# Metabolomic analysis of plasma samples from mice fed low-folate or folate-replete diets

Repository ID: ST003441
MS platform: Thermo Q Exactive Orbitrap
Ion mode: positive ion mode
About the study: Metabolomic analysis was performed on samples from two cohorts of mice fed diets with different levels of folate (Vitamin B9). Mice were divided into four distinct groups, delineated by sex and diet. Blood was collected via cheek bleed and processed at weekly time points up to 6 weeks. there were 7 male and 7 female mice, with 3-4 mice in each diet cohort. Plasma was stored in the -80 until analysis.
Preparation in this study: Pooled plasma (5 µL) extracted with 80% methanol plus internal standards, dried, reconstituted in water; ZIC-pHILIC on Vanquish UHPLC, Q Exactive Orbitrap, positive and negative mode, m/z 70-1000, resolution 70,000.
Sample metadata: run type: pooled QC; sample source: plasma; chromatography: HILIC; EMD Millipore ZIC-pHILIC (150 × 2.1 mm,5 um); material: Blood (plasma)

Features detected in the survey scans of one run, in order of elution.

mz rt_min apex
179.090 14.09 2.7e5
235.057 14.09 1.7e5
219.109 14.09 1.1e5
212.105 14.09 1.0e5
125.038 14.09 1.0e5
386.206 14.11 8.0e5
219.083 14.11 7.3e5
116.071 14.11 5.9e5
853.619 14.11 4.0e5
975.064 14.11 1.9e5
910.062 14.11 1.5e5
758.773 14.11 1.5e5
371.199 14.11 1.2e5
70.065 14.13 3.7e5
207.109 14.13 3.2e5
157.108 14.13 2.6e5
184.130 14.13 2.4e5
349.230 14.13 2.0e5
213.075 14.13 1.8e5
853.680 14.13 1.6e5
396.215 14.13 1.5e5
381.220 14.13 1.4e5
371.212 14.15 4.6e5
238.115 14.15 3.7e5
138.105 14.15 1.9e5
853.242 14.15 1.7e5
393.194 14.15 1.5e5
975.636 14.15 1.3e5
184.124 14.17 8.1e5
975.278 14.17 2.7e5
167.104 14.17 2.1e5
237.081 14.17 1.7e5
229.091 14.17 1.3e5
144.066 14.17 9.7e4
974.993 14.17 9.6e4
175.057 14.19 3.5e5
803.525 14.21 1.4e5
185.136 14.23 1.1e5
175.060 14.27 1.9e5
853.243 14.27 1.3e5
845.047 14.27 1.1e5
845.248 14.31 1.0e5
853.367 14.33 1.6e5
659.376 14.49 1.3e5
769.270 14.53 1.1e5
189.135 14.61 5.3e5
141.051 14.63 1.6e5
164.067 14.67 2.3e5
138.055 14.69 2.3e5
673.229 14.82 4.5e5
910.260 14.84 1.0e5
853.431 14.86 1.3e5
674.231 14.98 1.4e5
290.087 15.22 1.4e5
798.695 15.30 1.2e5
275.091 15.34 1.0e5
776.595 15.53 1.1e5
173.154 15.65 1.3e5
257.933 15.79 6.6e5
284.870 15.79 2.3e5
262.888 15.83 3.9e5
212.084 15.85 2.2e5
337.899 15.89 1.9e5
100.076 15.97 1.2e5
313.175 16.03 1.4e5
391.960 16.05 1.1e5
172.116 16.09 1.1e5
165.088 16.12 1.3e5
125.071 16.14 5.6e5
396.915 16.24 1.3e5
212.103 16.28 2.7e5
215.094 16.30 1.5e5
97.991 16.30 1.1e5
212.177 16.32 1.2e5
822.246 16.42 1.3e5
212.087 16.54 2.7e5
193.134 16.54 1.3e5
212.175 16.58 1.3e5
168.138 16.68 1.6e5
86.060 16.70 1.1e5
156.077 16.72 4.0e5
104.071 16.72 3.4e5
212.081 16.72 1.3e5
261.121 16.72 1.1e5
239.139 16.74 4.3e5
152.047 16.76 2.5e5
382.876 16.76 1.1e5
109.101 16.78 1.4e5
100.024 16.78 1.3e5
149.060 16.78 1.0e5
194.085 16.82 2.8e5
230.140 16.93 2.7e5
193.095 16.93 1.6e5
291.640 16.93 1.4e5
155.107 16.95 2.4e5
304.899 16.95 1.0e5
122.006 16.99 1.2e5
290.269 17.03 1.3e5
198.001 17.03 9.7e4
194.118 17.11 2.3e5
213.094 17.11 1.9e5
120.972 17.11 1.2e5
214.099 17.13 2.9e5
143.040 17.21 1.5e5
276.195 17.23 3.4e5
274.932 17.23 1.2e5
212.178 17.23 1.1e5
172.133 17.31 6.6e5
228.196 17.31 2.9e5
166.097 17.31 1.6e5
252.048 17.31 1.5e5
123.964 17.31 1.4e5
212.013 17.31 1.3e5
146.980 17.33 1.0e6
168.069 17.33 3.1e5
235.913 17.41 3.0e5
374.903 17.45 1.4e5
212.084 17.49 2.9e5
235.080 17.51 4.9e5
212.109 17.51 1.3e5
173.117 17.51 9.8e4
445.164 17.53 1.9e5
202.180 17.53 1.7e5
145.986 17.53 1.3e5
212.176 17.53 1.2e5
241.154 17.53 1.1e5
600.283 17.55 1.3e5
296.926 17.55 9.6e4
186.944 17.57 4.1e5
164.930 17.57 1.3e5
257.149 17.57 1.2e5
226.937 17.59 2.7e5
250.891 17.59 1.6e5
290.884 17.59 1.5e5
186.912 17.59 1.1e5
154.044 17.59 9.9e4
212.015 17.59 9.8e4
268.893 17.59 9.6e4
292.908 17.61 2.7e5
398.872 17.61 1.7e5
186.124 17.61 1.1e5
405.199 17.63 3.1e5
464.844 17.63 1.4e5
570.808 17.63 1.2e5
263.146 17.66 1.8e5
129.139 17.70 1.4e5
205.086 17.75 1.3e5
582.272 17.77 3.9e5
128.913 17.79 9.1e5
753.745 17.79 1.7e5
252.025 17.81 5.9e5
158.154 17.81 2.0e5
140.972 17.81 1.8e5
111.055 17.81 1.7e5
360.878 17.83 3.9e5
886.764 17.83 3.3e5
866.757 17.83 3.0e5
213.036 17.83 1.8e5
553.312 17.83 1.6e5
73.196 17.83 1.5e5
286.928 17.83 1.4e5
581.837 17.85 1.1e6
171.099 17.85 7.0e5
685.827 17.85 5.6e5
169.949 17.85 4.3e5
932.702 17.85 4.1e5
128.967 17.85 3.6e5
455.864 17.85 3.6e5
274.935 17.85 2.6e5
937.775 17.85 1.3e5
561.828 17.87 9.9e5
179.065 17.87 6.9e5
128.946 17.87 6.7e5
678.768 17.87 6.2e5
645.810 17.87 4.8e5
128.936 17.87 4.6e5
718.801 17.87 4.4e5
170.950 17.87 3.3e5
895.783 17.87 2.3e5
234.902 17.87 2.3e5
762.763 17.87 2.2e5
778.828 17.87 2.0e5
235.128 17.87 1.5e5
644.339 17.87 1.5e5
526.883 17.89 1.1e6
550.838 17.89 9.9e5
625.786 17.89 9.6e5
800.810 17.89 9.6e5
612.836 17.89 8.4e5
707.810 17.89 8.2e5
711.755 17.89 7.7e5
643.837 17.89 7.4e5
968.774 17.89 7.2e5
826.738 17.89 6.9e5
727.820 17.89 6.4e5
864.782 17.89 5.8e5
656.800 17.89 5.5e5
731.751 17.89 5.4e5
559.855 17.89 4.9e5
769.809 17.89 4.6e5
610.864 17.89 4.1e5
694.845 17.89 4.0e5
959.754 17.89 3.5e5
917.765 17.89 3.5e5
447.347 17.89 3.1e5
436.356 17.89 2.9e5
590.856 17.89 2.7e5
531.331 17.89 2.7e5
500.330 17.89 2.5e5
822.740 17.89 2.2e5
504.849 17.89 2.2e5
697.319 17.89 2.0e5
939.747 17.89 1.8e5
666.321 17.89 1.7e5
150.027 17.89 1.7e5
165.113 17.89 1.6e5
413.266 17.89 1.5e5
72.758 17.89 1.5e5
498.357 17.89 1.5e5
215.223 17.89 1.4e5
647.781 17.89 1.4e5
70.754 17.89 1.3e5
85.219 17.89 1.1e5
199.180 17.89 9.8e4
760.791 17.91 1.1e6
742.756 17.91 1.0e6
665.819 17.91 9.7e5
844.773 17.91 9.3e5
603.819 17.91 8.8e5
601.846 17.91 8.4e5
497.855 17.91 8.3e5
884.792 17.91 7.3e5
687.800 17.91 7.0e5
477.846 17.91 6.2e5
990.757 17.91 5.7e5
583.810 17.91 5.5e5
954.681 17.91 5.4e5
853.790 17.91 4.5e5
950.738 17.91 4.5e5
875.774 17.91 4.2e5
84.963 17.91 3.4e5
740.783 17.91 3.4e5
897.755 17.91 3.3e5
520.339 17.91 3.0e5
910.719 17.91 2.9e5
674.836 17.91 2.9e5
624.329 17.91 2.4e5
837.720 17.91 2.4e5
517.864 17.91 2.3e5
582.339 17.91 2.2e5
77.643 17.91 1.4e5
877.746 17.91 1.3e5
75.200 17.91 1.3e5
928.756 17.93 1.1e6
634.819 17.93 1.0e6
696.818 17.93 8.8e5
780.800 17.93 7.7e5
749.800 17.93 6.5e5
572.804 17.93 6.3e5
791.791 17.93 5.4e5
667.792 17.93 5.1e5
813.774 17.93 5.1e5
729.792 17.93 5.0e5
802.783 17.93 5.0e5
833.784 17.93 4.8e5
709.782 17.93 4.4e5
771.782 17.93 3.9e5
811.801 17.93 3.7e5
526.831 17.93 3.5e5
855.764 17.93 3.3e5
519.823 17.93 3.2e5
824.765 17.93 2.9e5
413.873 17.93 2.8e5
700.766 17.93 2.8e5
751.772 17.93 2.6e5
908.746 17.93 2.4e5
509.348 17.93 2.4e5
689.772 17.93 2.2e5
970.746 17.93 2.2e5
635.320 17.93 2.0e5
214.028 17.93 1.9e5
186.957 17.93 1.8e5
102.974 17.93 1.7e5
613.338 17.93 1.5e5
172.152 17.93 1.1e5
234.930 17.95 6.4e5
528.856 17.95 5.4e5
784.733 17.95 4.3e5
948.764 17.95 3.5e5
146.165 17.95 3.1e5
169.980 17.95 3.0e5
817.718 17.95 2.8e5
158.087 17.95 2.8e5
866.725 17.95 2.7e5
292.920 17.95 2.7e5
274.792 17.95 2.3e5
214.149 17.95 2.3e5
888.737 17.95 2.1e5
540.349 17.95 2.1e5
73.196 17.95 2.0e5
758.818 17.95 2.0e5
773.755 17.95 1.9e5
212.090 17.95 1.8e5
719.300 17.95 1.7e5
393.863 17.97 1.0e6
464.858 17.97 4.7e5
870.700 17.97 4.6e5
793.764 17.97 3.3e5
234.824 17.97 2.6e5
976.665 17.97 2.4e5
248.931 17.97 2.2e5
835.755 17.97 2.0e5
562.329 17.97 2.0e5
362.023 17.97 1.9e5
606.294 17.97 1.9e5
815.746 17.97 1.9e5
316.920 17.97 1.8e5
219.174 17.97 1.1e5
73.065 17.98 7.8e5
848.718 17.98 2.2e5
549.869 17.98 2.1e5
660.777 17.98 1.9e5
677.311 17.98 1.7e5
100.076 17.98 1.5e5
136.022 17.98 1.4e5
941.717 18.00 2.7e5
235.010 18.00 1.3e5
128.991 18.02 1.0e6
128.938 18.02 5.1e5
203.223 18.02 4.8e5
256.059 18.02 3.4e5
128.971 18.02 2.9e5
180.964 18.02 1.9e5
236.073 18.06 2.9e5
103.955 18.06 2.3e5
317.997 18.06 1.8e5
253.059 18.06 1.4e5
129.139 18.08 1.6e5
215.223 18.08 1.2e5
296.051 18.10 4.9e5
194.115 18.10 3.8e5
121.966 18.10 2.9e5
166.097 18.16 1.4e5
145.986 18.16 1.3e5
84.911 18.16 1.0e5
124.087 18.18 6.2e5
364.900 18.18 4.9e5
192.965 18.18 4.6e5
576.828 18.18 1.2e5
620.818 18.18 1.0e5
324.908 18.20 8.1e5
430.872 18.20 3.6e5
228.007 18.20 3.5e5
470.864 18.20 2.7e5
642.800 18.20 1.7e5
218.944 18.20 1.4e5
182.949 18.20 1.3e5
212.084 18.20 1.1e5
408.890 18.20 1.1e5
536.837 18.22 2.6e5
152.972 18.24 2.3e5
502.812 18.24 1.7e5
111.979 18.24 1.2e5
748.763 18.24 1.1e5
250.891 18.26 7.9e5
290.884 18.26 7.4e5
396.848 18.26 3.3e5
348.927 18.26 2.0e5
414.898 18.26 1.6e5
308.934 18.26 1.6e5
454.891 18.26 1.1e5
520.863 18.26 1.1e5
184.920 18.28 3.9e5
242.963 18.28 2.7e5
462.820 18.28 2.6e5
568.783 18.28 1.5e5
356.856 18.30 4.4e5
138.919 18.30 1.5e5
97.006 18.30 1.3e5
584.758 18.32 1.1e5
412.822 18.34 2.4e5
478.794 18.34 2.0e5
518.787 18.34 1.2e5
266.865 18.36 5.4e5
372.829 18.36 3.5e5
229.120 18.36 1.2e5
534.760 18.36 9.8e4
232.040 18.36 9.7e4
78.956 18.38 9.3e5
306.858 18.38 5.7e5
428.796 18.38 2.0e5
494.768 18.38 1.9e5
200.894 18.40 3.5e5
388.803 18.40 3.4e5
224.913 18.40 2.1e5
143.927 18.40 1.4e5
282.839 18.42 5.7e5
216.868 18.42 2.1e5
324.830 18.42 1.3e5
284.837 18.42 1.3e5
